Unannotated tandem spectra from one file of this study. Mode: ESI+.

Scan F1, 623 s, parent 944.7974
928.4320 [999]
929.4779 [986]
927.3408 [654]
829.0103 [470]
760.8959 [332]
829.9843 [328]
815.1302 [319]
901.9928 [310]
911.2532 [284]
798.5331 [267]
930.4962 [266]
832.5189 [247]
873.0126 [245]
777.0574 [242]
761.9965 [238]
833.5762 [233]
675.5512 [231]
909.5493 [226]
718.5219 [220]
818.3361 [215]
884.6071 [215]
723.8584 [213]
661.3598 [208]
917.5441 [205]
720.3492 [203]
603.5632 [200]
759.8782 [198]
899.4598 [196]

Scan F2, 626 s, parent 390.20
372.2199 [999]
262.0026 [659]
345.0339 [483]
229.9626 [441]
373.2043 [436]
371.2051 [356]
246.0741 [284]
319.3379 [268]
190.1284 [264]
273.2560 [209]
263.9622 [206]
346.1407 [195]
223.0941 [176]
172.1793 [169]
355.2892 [157]
173.1720 [155]
347.0703 [145]
275.2402 [134]
259.2479 [123]
245.0444 [120]
207.0815 [119]
301.2097 [117]
156.0284 [112]
353.0524 [109]
380.1808 [107]
261.2436 [106]
354.2811 [104]
306.1384 [97]

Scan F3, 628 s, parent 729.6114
711.2969 [999]
710.3043 [704]
543.3007 [613]
712.3831 [557]
224.0857 [342]
582.2528 [282]
685.3093 [243]
581.4175 [237]
612.1746 [236]
684.3033 [215]
686.4321 [191]
611.0824 [184]
583.1829 [181]
713.2771 [175]
608.2100 [173]
614.2810 [167]
615.3879 [164]
600.4009 [152]
719.5876 [142]
609.1183 [138]
387.2112 [136]
644.4102 [124]
599.4641 [122]
656.1022 [119]
592.2329 [115]
544.2426 [113]
666.3253 [111]
668.3162 [111]

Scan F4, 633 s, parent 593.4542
575.2577 [999]
574.3113 [807]
576.2339 [390]
437.0824 [389]
475.3127 [325]
465.3998 [296]
446.1286 [281]
464.4933 [274]
447.0638 [272]
549.4249 [245]
431.3403 [245]
584.6349 [239]
430.3378 [226]
406.8570 [221]
547.2437 [221]
509.2754 [220]
250.0268 [215]
548.3438 [213]
476.2422 [210]
508.3752 [207]
411.4351 [190]
479.1971 [190]
550.3817 [185]
251.0743 [175]
453.1805 [172]
478.2538 [161]
480.3032 [159]
583.6763 [154]

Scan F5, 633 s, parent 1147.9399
1128.6196 [999]
1073.1366 [941]
1132.1575 [939]
1074.8048 [809]
1129.8346 [743]
1130.6063 [692]
1015.4556 [642]
1133.1079 [639]
922.5809 [616]
1102.4856 [559]
1131.4203 [553]
962.8961 [551]
1047.5504 [551]
1073.9901 [537]
1118.6102 [522]
866.9553 [521]
1031.3702 [500]
1086.9885 [499]
923.9672 [475]
1035.1531 [459]
1072.0756 [440]
1018.4137 [369]
906.9659 [350]
949.1581 [338]
939.1770 [332]
570.2405 [332]
1028.7659 [322]
1104.1306 [322]

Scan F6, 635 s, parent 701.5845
683.3833 [999]
684.3688 [799]
682.4517 [719]
554.2358 [407]
657.3298 [345]
584.1456 [320]
585.2783 [315]
583.3165 [289]
615.9254 [261]
658.4905 [260]
685.4415 [250]
586.4130 [242]
553.1903 [238]
572.4205 [211]
537.4081 [178]
573.3468 [178]
656.3665 [173]
580.0626 [172]
587.3970 [170]
398.3621 [165]
666.4604 [147]
516.2672 [146]
555.2563 [144]
641.5048 [140]
574.4592 [140]
616.9389 [137]
581.1812 [135]
568.4656 [133]

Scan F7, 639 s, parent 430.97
414.0282 [999]
245.9193 [768]
262.0056 [373]
413.3954 [249]
224.1054 [215]
207.0730 [135]
156.0941 [121]
223.0144 [119]
301.9331 [110]
415.1367 [102]
412.3163 [80]
421.1965 [64]
422.1317 [51]
347.1138 [41]

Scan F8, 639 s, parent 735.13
716.4036 [999]
717.3940 [948]
614.0986 [586]
673.8915 [468]
690.3875 [449]
660.1970 [434]
718.3972 [404]
617.2428 [400]
606.3852 [358]
674.9336 [321]
691.3508 [321]
615.0595 [248]
549.2361 [240]
528.1743 [240]
543.1743 [210]
587.2715 [208]
619.3456 [193]
663.4652 [175]
392.1811 [164]
620.4556 [161]
618.2592 [161]
527.0239 [158]
644.9529 [152]
603.5458 [151]
230.1239 [150]
607.4552 [143]
550.2003 [139]
686.1115 [135]

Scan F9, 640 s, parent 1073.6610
830.4915 [999]
831.5868 [458]
961.6525 [391]
829.4811 [265]
1057.7439 [200]
758.6083 [167]
1002.6820 [160]
962.6571 [143]
1046.6797 [125]
1003.7231 [97]
757.5983 [86]
1058.6727 [79]
759.7032 [72]
1056.6864 [70]
960.6121 [58]
733.5483 [54]
1047.7965 [50]
848.5776 [45]
687.4849 [44]
732.5651 [44]
976.6434 [41]

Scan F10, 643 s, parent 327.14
226.1587 [999]
308.1597 [873]
156.1017 [553]
229.1910 [421]
157.0652 [394]
282.2047 [382]
283.1255 [361]
309.2216 [341]
317.3535 [265]
280.1752 [135]
269.0884 [120]
211.1859 [106]
158.1258 [101]
236.0305 [86]
310.1564 [84]
318.2677 [83]
296.2307 [73]
266.1579 [71]
227.1725 [71]
267.1320 [71]
242.1944 [69]
268.0932 [59]
281.2319 [58]
237.2765 [56]
255.0770 [56]
213.1494 [54]
293.9374 [51]
312.2302 [51]

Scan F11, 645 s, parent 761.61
743.5936 [999]
742.7059 [846]
744.5637 [419]
719.1346 [393]
716.4061 [350]
690.2629 [341]
717.4219 [330]
644.1541 [310]
645.4227 [247]
647.3614 [243]
631.5352 [199]
614.2418 [198]
613.3336 [183]
606.0289 [181]
730.6075 [171]
632.4935 [158]
643.2367 [156]
646.4216 [153]
615.3716 [152]
718.3789 [145]
700.4099 [144]
569.2944 [144]
629.4484 [142]
419.2252 [137]
624.4974 [133]
633.4356 [127]
699.4370 [116]
726.2772 [113]

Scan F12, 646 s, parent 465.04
266.1572 [999]
448.3064 [758]
446.1249 [606]
447.1850 [488]
455.1234 [346]
419.0636 [218]
456.7532 [218]
420.2581 [208]
352.3393 [191]
338.3038 [188]
304.2872 [185]
434.1473 [178]
449.2336 [175]
422.6533 [174]
349.3917 [166]
421.1647 [156]
421.9600 [153]
458.5475 [149]
457.4235 [128]
262.0855 [122]
442.4557 [121]
317.1808 [121]
428.8614 [120]
302.2241 [120]
399.3465 [119]
262.9892 [117]
405.7017 [117]
365.9505 [109]

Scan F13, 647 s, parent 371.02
353.2306 [999]
352.2935 [636]
208.1059 [263]
254.1833 [218]
354.1193 [193]
327.1053 [158]
270.2054 [130]
280.2154 [119]
156.1395 [101]
224.0874 [89]
334.2885 [87]
326.3382 [84]
362.4380 [82]
310.0226 [78]
246.2012 [77]
313.3011 [77]
311.3198 [71]
158.0341 [69]
340.0892 [68]
235.0882 [67]
241.3042 [67]
314.0323 [67]
297.1566 [60]
282.1168 [58]
335.1543 [58]
242.1462 [58]
324.1977 [58]
222.8916 [52]

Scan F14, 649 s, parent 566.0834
547.2472 [999]
548.2608 [626]
223.0608 [445]
224.0835 [441]
446.2131 [373]
549.1355 [354]
556.5818 [297]
481.1848 [295]
419.3970 [253]
536.1962 [230]
437.2652 [227]
445.3607 [221]
438.2103 [195]
447.0929 [193]
448.0690 [190]
521.1842 [182]
412.3174 [179]
555.8999 [169]
418.2053 [168]
467.3633 [166]
452.2150 [161]
398.1537 [155]
461.1338 [154]
453.1090 [153]
494.7137 [152]
531.2070 [145]
508.4467 [130]
535.1450 [120]

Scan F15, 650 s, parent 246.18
229.1722 [999]
129.1665 [162]
228.1745 [104]
189.2065 [92]
172.1481 [80]
175.1323 [56]
230.2878 [52]
158.1966 [47]

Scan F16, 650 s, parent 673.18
655.3974 [999]
654.4164 [807]
487.0078 [355]
488.1810 [292]
628.1534 [292]
656.3801 [290]
653.8055 [287]
469.0526 [251]
557.2120 [206]
629.2744 [173]
525.2791 [163]
612.1750 [158]
662.9988 [152]
526.6422 [147]
540.3073 [145]
558.3498 [136]
544.6249 [135]
637.8973 [135]
636.0125 [133]
543.6200 [131]
444.4181 [128]
509.2231 [128]
510.1565 [120]
657.7144 [119]
644.7331 [112]
242.2771 [108]
630.3622 [108]
555.1857 [107]

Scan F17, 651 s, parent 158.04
112.1060 [999]
99.0776 [216]
97.0791 [89]
98.0768 [64]

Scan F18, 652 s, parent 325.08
156.0753 [999]
307.1765 [224]
306.1392 [175]
281.1161 [169]
140.1202 [48]

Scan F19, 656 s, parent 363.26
246.2034 [999]
118.0818 [380]
156.1595 [237]
344.1301 [94]
345.1394 [83]
230.1118 [64]
272.2240 [51]
346.1666 [50]
273.1507 [47]
304.0061 [45]
281.2106 [44]
354.9295 [43]
354.1401 [42]

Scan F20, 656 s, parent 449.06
402.9573 [999]
223.0294 [680]
381.0143 [480]
264.0078 [440]
261.9265 [317]
432.0244 [197]
431.1433 [143]
262.9577 [140]
430.1420 [129]
246.1269 [100]
250.1279 [93]
365.2787 [93]
242.1271 [92]
440.7865 [70]
331.3002 [63]
441.5362 [60]
317.1887 [52]
438.8677 [52]
302.1865 [48]
156.1677 [44]
265.1042 [42]
332.2081 [41]
439.7364 [41]

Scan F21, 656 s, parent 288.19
269.2059 [999]
270.2330 [815]
271.2093 [772]
188.1820 [505]
189.1638 [203]
117.1326 [83]
242.3018 [76]
228.1705 [62]
241.0950 [60]
272.2903 [55]
278.8444 [48]
158.1865 [44]
253.2748 [41]

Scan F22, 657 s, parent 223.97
205.9898 [999]
207.0168 [241]
177.0495 [60]
94.9167 [60]

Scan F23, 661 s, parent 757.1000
739.4323 [999]
738.4808 [655]
415.0860 [417]
712.3394 [353]
740.4296 [297]
713.2732 [286]
639.1843 [272]
641.3664 [242]
640.2320 [235]
414.0486 [233]
610.3399 [231]
628.3923 [200]
642.3702 [190]
737.8195 [174]
629.4430 [141]
637.0005 [131]
609.1899 [126]
643.3726 [118]
627.6472 [114]
554.1807 [112]
748.3685 [112]
571.1891 [107]
611.3021 [104]
619.7775 [97]
721.3542 [95]
571.9216 [94]
625.2563 [94]
601.0995 [92]

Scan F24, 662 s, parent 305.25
188.2200 [999]
287.2068 [919]
245.1278 [748]
286.1536 [516]
244.2034 [296]
288.1750 [232]
246.0768 [184]
260.2249 [101]
261.1799 [96]
216.1074 [87]
214.1508 [77]
215.2455 [70]
259.1989 [65]
217.1866 [61]
262.2154 [52]
240.2505 [46]
158.1505 [40]

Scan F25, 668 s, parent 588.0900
246.0819 [999]
570.3790 [619]
569.3430 [589]
571.3038 [224]
578.2829 [185]
441.1692 [151]
459.3125 [140]
473.3052 [133]
468.0913 [112]
475.2159 [112]
431.1892 [104]
528.1173 [100]
440.1872 [100]
579.2189 [96]
416.9968 [96]
456.2913 [84]
467.1131 [83]
419.1216 [82]
460.3254 [81]
403.0086 [79]
457.3972 [78]
472.2157 [78]
527.2152 [77]
470.2358 [74]
426.3966 [73]
420.1189 [73]
498.3524 [73]
503.3387 [71]

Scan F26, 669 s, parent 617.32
469.0583 [999]
598.2993 [804]
599.3655 [715]
600.2788 [477]
499.3224 [332]
431.1366 [309]
470.1948 [288]
531.8734 [266]
607.2773 [257]
488.2898 [211]
433.1390 [196]
432.0479 [195]
601.3434 [186]
468.3586 [177]
542.7633 [172]
501.4804 [172]
503.3885 [168]
502.3456 [166]
500.3711 [165]
414.1881 [156]
572.4596 [155]
485.4166 [151]
430.3427 [149]
455.3485 [147]
447.0974 [143]
587.4666 [140]
490.5279 [135]
571.4807 [131]

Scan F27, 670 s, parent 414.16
396.2076 [999]
398.0502 [496]
245.9521 [175]
397.2750 [158]
234.0961 [146]
216.0729 [94]
224.0636 [85]
286.1923 [82]
207.0153 [78]
378.2796 [61]
301.2988 [52]
222.9110 [51]
329.9295 [48]
252.2197 [45]
229.9960 [44]
262.0868 [41]

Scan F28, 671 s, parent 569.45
551.0717 [999]
550.1344 [988]
552.1217 [688]
399.0016 [562]
415.1885 [271]
509.3104 [245]
439.1090 [205]
407.2054 [198]
534.2144 [195]
440.1755 [168]
438.2287 [164]
449.1726 [157]
417.0406 [154]
401.1539 [152]
469.2106 [143]
526.3742 [141]
524.0527 [138]
420.9454 [134]
479.2375 [127]
533.3167 [125]
478.4210 [122]
400.1108 [115]
389.4808 [112]
453.5132 [110]
525.0937 [109]
553.0051 [105]
560.2820 [104]
423.2420 [101]

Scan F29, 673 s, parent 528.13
365.1623 [999]
347.2804 [738]
467.2661 [714]
509.2371 [530]
526.5923 [123]
510.3027 [104]
468.2430 [97]
366.1608 [87]
407.2011 [85]
305.2382 [64]
437.2398 [60]
348.2210 [60]
408.2043 [42]

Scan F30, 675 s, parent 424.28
406.1611 [999]
405.2053 [961]
237.1974 [552]
262.0417 [528]
414.2014 [502]
415.0492 [381]
407.2079 [371]
156.1870 [321]
366.9736 [291]
387.2506 [258]
380.1476 [239]
339.2368 [232]
216.1732 [229]
266.2760 [228]
157.0375 [219]
379.1567 [208]
378.0743 [202]
365.2652 [199]
248.0897 [193]
265.1820 [184]
335.1421 [177]
415.9687 [167]
307.3323 [156]
306.2966 [150]
334.1707 [149]
364.3874 [146]
394.3148 [132]
292.1204 [130]

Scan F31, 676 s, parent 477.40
459.2731 [999]
458.2838 [888]
467.4706 [623]
460.2336 [542]
387.1454 [421]
468.3340 [347]
433.3121 [314]
329.1415 [307]
156.1746 [278]
434.3111 [276]
330.1256 [272]
432.3056 [257]
360.2488 [242]
359.2513 [235]
393.1684 [231]
392.2480 [229]
331.0312 [216]
441.2974 [213]
418.9008 [197]
322.2580 [179]
348.1273 [178]
226.2210 [164]
346.0806 [158]
417.9610 [158]
469.2062 [150]
323.0684 [142]
246.1483 [141]
294.2179 [139]

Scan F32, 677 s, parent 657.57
639.2848 [999]
638.4115 [940]
471.1277 [514]
640.2489 [500]
472.1231 [440]
453.1889 [374]
612.1880 [368]
488.2947 [332]
541.6768 [305]
528.3170 [284]
641.2538 [263]
637.7578 [255]
621.2682 [244]
613.2924 [222]
597.2979 [205]
647.8646 [195]
595.4952 [194]
568.1418 [190]
509.3613 [188]
596.3916 [184]
451.5358 [181]
614.1428 [178]
527.2152 [174]
581.9111 [172]
626.3969 [170]
526.4870 [169]
543.3233 [161]
473.1027 [158]

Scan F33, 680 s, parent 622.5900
604.1246 [999]
437.1198 [679]
431.0669 [459]
605.0593 [410]
453.0444 [396]
603.3484 [378]
415.0826 [368]
246.0200 [247]
605.9590 [190]
612.9420 [166]
224.1282 [160]
577.2607 [117]
436.4809 [116]
506.4252 [114]
432.1630 [112]
493.3082 [105]
416.2756 [103]
438.1529 [103]
262.1117 [98]
475.3127 [89]
578.3248 [81]
579.4001 [81]
592.3405 [78]
299.1807 [78]
557.7867 [75]
417.0736 [71]
560.9955 [70]
509.3925 [67]

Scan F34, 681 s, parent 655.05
468.9758 [999]
636.2904 [515]
637.2047 [493]
635.4171 [211]
262.0199 [176]
539.3954 [173]
554.5103 [147]
638.2283 [128]
471.0435 [128]
447.1542 [123]
526.4180 [122]
596.5153 [121]
431.1222 [119]
540.2642 [111]
524.2426 [104]
470.0215 [103]
538.5131 [101]
611.4255 [99]
610.3307 [98]
619.4583 [97]
645.0201 [96]
525.3480 [94]
609.2303 [86]
537.2551 [86]
612.2295 [84]
595.5942 [84]
508.2818 [80]
580.0818 [80]

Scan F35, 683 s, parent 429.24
228.1233 [999]
411.2166 [944]
410.1910 [943]
223.0604 [882]
412.1729 [748]
420.0486 [640]
246.1378 [560]
262.0174 [462]
339.2630 [443]
421.0554 [396]
361.1434 [368]
348.2037 [367]
418.9925 [366]
264.0587 [321]
257.1915 [314]
360.0410 [274]
156.1877 [246]
340.2980 [241]
266.1627 [233]
344.2786 [232]
242.0061 [228]
384.1967 [217]
385.0829 [216]
311.3100 [215]
345.1927 [212]
370.0195 [197]
248.1343 [188]
298.1749 [172]

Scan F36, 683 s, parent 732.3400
714.4275 [999]
713.4230 [681]
715.3573 [539]
688.3710 [427]
617.4879 [223]
585.2572 [216]
613.6261 [215]
614.5875 [202]
546.2399 [202]
603.2219 [177]
689.5087 [176]
657.8405 [163]
584.1830 [154]
671.4561 [153]
670.4055 [150]
648.1400 [150]
687.4879 [145]
604.2390 [136]
697.4223 [136]
389.1124 [135]
642.5671 [135]
569.2499 [130]
547.2592 [123]
672.3342 [120]
586.2554 [117]
646.8405 [110]
612.7776 [109]
702.3339 [108]

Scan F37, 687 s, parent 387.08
270.2720 [999]
368.1750 [954]
369.1072 [898]
377.1335 [717]
286.1558 [548]
378.3208 [503]
370.1611 [450]
246.0199 [344]
208.1388 [288]
226.0913 [253]
343.1695 [250]
224.0268 [249]
298.2542 [219]
248.0646 [216]
342.3623 [215]
341.4168 [214]
288.1556 [193]
156.0972 [182]
271.3138 [182]
328.2925 [167]
297.1954 [166]
317.9800 [159]
296.2272 [151]
370.9805 [149]
251.0673 [142]
243.1568 [141]
256.2846 [138]
268.2719 [131]

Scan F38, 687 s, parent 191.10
123.0175 [999]
174.0738 [779]
173.1856 [435]
175.0766 [203]
172.0600 [111]
181.9760 [48]
170.2045 [41]
63.0084 [41]

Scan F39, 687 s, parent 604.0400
262.0209 [999]
586.3016 [391]
585.2233 [352]
587.1935 [205]
457.3663 [133]
456.4751 [128]
475.2987 [122]
434.1137 [119]
486.3431 [111]
261.1843 [91]
448.2027 [87]
559.2722 [83]
488.2972 [81]
556.8553 [80]
594.8210 [78]
487.3802 [77]
561.3497 [75]
518.9675 [69]
560.2313 [68]
527.1667 [67]
401.2432 [66]
543.3212 [65]
544.4073 [64]
419.3411 [64]
530.3508 [64]
439.3525 [61]
472.1908 [60]
436.1287 [60]

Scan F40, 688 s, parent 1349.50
1331.6364 [999]
1330.4685 [809]
1322.8438 [670]
1312.2629 [457]
1332.7161 [409]
1314.3600 [380]
1275.1826 [372]
1319.5973 [314]
1213.2114 [313]
1326.7615 [298]
1309.1409 [290]
1316.4479 [277]
1318.0265 [261]
1276.7030 [241]
1208.8822 [235]
1263.5375 [234]
1068.9142 [228]
1301.2988 [228]
1335.8674 [223]
1277.4114 [199]
1315.3606 [197]
1023.1937 [192]
1023.7955 [181]
1336.9354 [168]
1305.7439 [167]
1254.7758 [163]
1304.5095 [163]
1313.0515 [153]

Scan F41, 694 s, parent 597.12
578.4020 [999]
579.3322 [611]
468.2824 [373]
469.0168 [285]
552.3288 [272]
467.1303 [247]
580.1487 [231]
536.3899 [227]
405.1655 [196]
538.1703 [191]
440.4185 [190]
435.4905 [168]
434.2924 [152]
483.4454 [149]
553.2069 [147]
511.9474 [140]
525.3068 [139]
566.4603 [134]
554.3015 [130]
416.2319 [128]
515.3035 [126]
551.4381 [125]
507.3092 [119]
448.9186 [114]
413.1777 [113]
533.9263 [111]
443.1587 [110]
452.9994 [108]

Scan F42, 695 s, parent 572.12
553.1792 [999]
554.2389 [955]
555.0907 [755]
230.0359 [561]
512.0475 [506]
452.0627 [383]
413.9806 [292]
563.2267 [267]
415.0291 [263]
528.2446 [251]
451.2694 [234]
529.0968 [234]
433.2498 [220]
409.2360 [218]
442.0617 [204]
561.8075 [203]
527.2383 [203]
387.7481 [183]
513.0872 [179]
482.3870 [176]
456.1335 [172]
510.9830 [169]
440.0844 [161]
416.9833 [150]
441.0489 [148]
453.0193 [146]
443.1792 [143]
212.8669 [141]

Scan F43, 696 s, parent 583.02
564.2688 [999]
565.2849 [885]
566.1470 [830]
415.0895 [540]
454.2799 [509]
414.3157 [454]
538.3121 [285]
573.2991 [227]
343.1205 [223]
552.0017 [211]
540.1848 [202]
451.2083 [199]
436.2098 [192]
455.1089 [189]
413.0552 [186]
465.3005 [182]
467.3521 [181]
469.3404 [178]
445.3843 [177]
452.3103 [176]
574.1663 [161]
539.2408 [158]
499.2119 [154]
517.0500 [147]
426.3579 [137]
399.1264 [134]
453.1834 [134]
510.5556 [126]

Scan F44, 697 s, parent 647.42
629.3085 [999]
628.3305 [787]
439.1514 [381]
602.2646 [308]
630.3651 [257]
603.3436 [244]
518.2866 [235]
637.2402 [229]
526.5854 [198]
455.0426 [194]
499.1541 [166]
262.0254 [146]
500.2162 [145]
248.0784 [139]
600.9358 [132]
631.3763 [132]
585.7850 [128]
616.4489 [118]
484.2820 [113]
517.2304 [110]
531.4130 [109]
453.0654 [101]
564.0577 [100]
485.2801 [99]
264.0270 [99]
246.1017 [99]
529.1671 [97]
516.3266 [97]

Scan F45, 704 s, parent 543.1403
525.3335 [999]
524.2778 [619]
468.9696 [422]
459.1067 [414]
414.9846 [397]
526.3723 [395]
497.2643 [359]
380.3936 [314]
397.2724 [304]
430.9322 [304]
382.3348 [276]
426.0955 [269]
457.7820 [269]
363.2015 [263]
405.9670 [260]
541.6339 [259]
373.1569 [252]
381.2081 [236]
534.0822 [223]
395.1685 [210]
527.5394 [208]
425.2119 [207]
533.3380 [204]
396.0938 [199]
454.1905 [192]
411.3264 [189]
412.3888 [189]
508.4087 [187]

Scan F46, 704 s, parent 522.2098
180.1591 [999]
504.2660 [420]
437.0290 [416]
503.2162 [400]
505.3353 [202]
453.0062 [194]
478.1794 [178]
405.1168 [168]
162.1981 [155]
513.4150 [150]
375.1595 [142]
464.1755 [141]
179.0798 [140]
492.2999 [134]
431.4161 [119]
404.1781 [119]
245.9621 [118]
406.0491 [117]
479.1656 [114]
512.4131 [114]
390.2968 [113]
432.2895 [107]
461.4867 [97]
447.1483 [92]
178.1516 [88]
248.1081 [85]
352.2516 [85]
395.3194 [84]

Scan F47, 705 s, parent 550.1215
208.1032 [999]
207.0744 [248]
430.1236 [125]
532.2490 [68]
502.8384 [68]
503.9240 [55]
533.2480 [55]
433.1619 [43]
490.0876 [41]

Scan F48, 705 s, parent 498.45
480.2191 [999]
479.2554 [569]
414.0119 [490]
481.1897 [401]
488.6937 [315]
351.2612 [273]
369.2365 [255]
383.2047 [235]
463.1447 [230]
452.1399 [206]
366.2305 [194]
246.2019 [191]
378.1407 [189]
370.1881 [184]
437.1475 [167]
482.1289 [160]
336.2586 [153]
438.1366 [152]
382.1569 [151]
337.2442 [148]
453.2578 [148]
408.2026 [147]
381.1493 [144]
454.0476 [143]
439.1859 [141]
380.0712 [140]
415.1260 [139]
455.1095 [136]

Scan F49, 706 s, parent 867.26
807.1650 [999]
453.1202 [688]
705.1154 [613]
469.1231 [560]
848.4286 [544]
851.2747 [455]
706.3297 [449]
850.1498 [410]
849.2010 [410]
808.2433 [397]
660.1639 [377]
644.1769 [347]
847.5039 [285]
543.4006 [239]
805.4684 [236]
645.1889 [188]
824.3052 [185]
842.4818 [180]
821.7507 [173]
823.5157 [170]
739.6398 [166]
755.3182 [163]
775.9789 [156]
865.5863 [154]
822.5403 [151]
525.1910 [151]
753.2557 [151]
728.1706 [144]

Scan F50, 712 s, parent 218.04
200.2144 [999]
199.1883 [371]
157.1180 [313]
175.1574 [291]
158.1051 [202]
201.1073 [170]
115.0981 [145]
171.0471 [113]
174.1381 [93]
70.0603 [71]
155.1865 [60]
128.1660 [50]
182.2259 [48]
173.0791 [46]
172.0448 [45]

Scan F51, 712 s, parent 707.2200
688.3931 [999]
689.4008 [594]
687.5406 [562]
690.4845 [511]
365.2874 [499]
662.5005 [484]
544.1409 [333]
503.1078 [280]
677.2568 [278]
663.2770 [276]
646.2191 [271]
676.2070 [256]
594.0552 [251]
671.4121 [250]
622.0632 [240]
543.3467 [220]
661.5230 [196]
591.4490 [185]
577.4030 [175]
670.0323 [173]
632.7256 [167]
697.5812 [164]
592.3570 [163]
578.3912 [159]
647.2760 [159]
526.4159 [156]
522.1901 [145]
576.2181 [145]

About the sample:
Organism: Bacillus
Acquired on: LTQ FT
Study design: Bacterial colonies of many Bacillus and Pseudomonas strains were analysed by nanoDESI MS/MS to build a molecular network of their metabolites. The design compares strains across two genera without treatments.
Method: nanoDESI LTQ FT
Material: bacterial colony
Project: MS/MS networking guided analysis of molecule and gene cluster families - Figure 1
